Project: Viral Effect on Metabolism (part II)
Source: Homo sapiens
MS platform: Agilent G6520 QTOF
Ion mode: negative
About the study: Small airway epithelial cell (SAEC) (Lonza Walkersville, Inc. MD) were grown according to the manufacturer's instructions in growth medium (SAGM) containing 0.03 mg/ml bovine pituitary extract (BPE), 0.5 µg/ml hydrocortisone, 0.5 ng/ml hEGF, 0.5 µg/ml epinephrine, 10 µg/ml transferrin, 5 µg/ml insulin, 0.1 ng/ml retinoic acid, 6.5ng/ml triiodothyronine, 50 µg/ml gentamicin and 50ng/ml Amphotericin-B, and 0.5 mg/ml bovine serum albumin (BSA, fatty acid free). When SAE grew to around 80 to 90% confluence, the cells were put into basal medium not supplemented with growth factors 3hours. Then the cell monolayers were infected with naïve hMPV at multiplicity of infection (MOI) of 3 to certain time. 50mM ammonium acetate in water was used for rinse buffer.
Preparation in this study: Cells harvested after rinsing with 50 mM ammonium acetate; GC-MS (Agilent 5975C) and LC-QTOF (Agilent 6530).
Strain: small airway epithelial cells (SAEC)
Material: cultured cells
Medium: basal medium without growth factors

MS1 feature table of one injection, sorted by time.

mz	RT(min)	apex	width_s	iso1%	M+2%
460.242	3.26	1.5e3	6	-	-
152.040	3.26	1.3e3	57	-	-
183.012	3.28	2.2e3	23	-	-
351.096	3.28	1.2e3	18	-	-
244.987	3.29	1.6e3	15	-	-
274.053	3.29	1.5e3	39	-	-
341.269	3.31	2.7e3	11	26	-
337.235	3.31	2.0e3	14	-	-
446.228	3.34	1.6e3	10	-	-
307.085	3.34	1.5e3	24	-	-
607.383	3.34	1.2e3	67	-	-
339.326	3.36	2.1e3	10	-	-
202.052	3.38	1.9e3	13	-	-
220.066	3.38	1.6e3	45	-	-
307.158	3.38	1.4e3	14	-	-
412.132	3.39	1.4e3	28	-	-
212.088	3.41	3.8e3	14	-	-
130.992	3.41	3.7e3	54	-	-
337.311	3.41	2.0e3	11	-	-
269.248	3.41	1.7e3	7	-	-
224.089	3.43	2.0e3	21	-	-
313.236	3.43	1.8e3	18	-	-
125.020	3.43	1.6e3	69	-	-
194.988	3.43	1.5e3	53	-	-
370.279	3.43	1.3e3	10	-	-
448.265	3.43	1.2e3	15	-	-
275.168	3.44	2.2e3	12	-	-
339.195	3.44	1.3e3	20	-	-
239.021	3.44	1.2e3	12	-	-
283.159	3.44	1.2e3	10	-	-
325.309	3.44	1.2e3	7	-	-
356.173	3.46	3.8e3	27	21	-
218.035	3.46	1.7e3	78	-	-
548.170	3.46	1.3e3	16	-	-
282.033	3.46	1.2e3	16	-	-
170.080	3.48	2.0e3	22	-	-
240.078	3.48	1.3e3	23	-	-
337.233	3.49	1.8e3	7	-	-
536.323	3.49	1.7e3	12	-	-
223.101	3.49	1.2e3	8	-	-
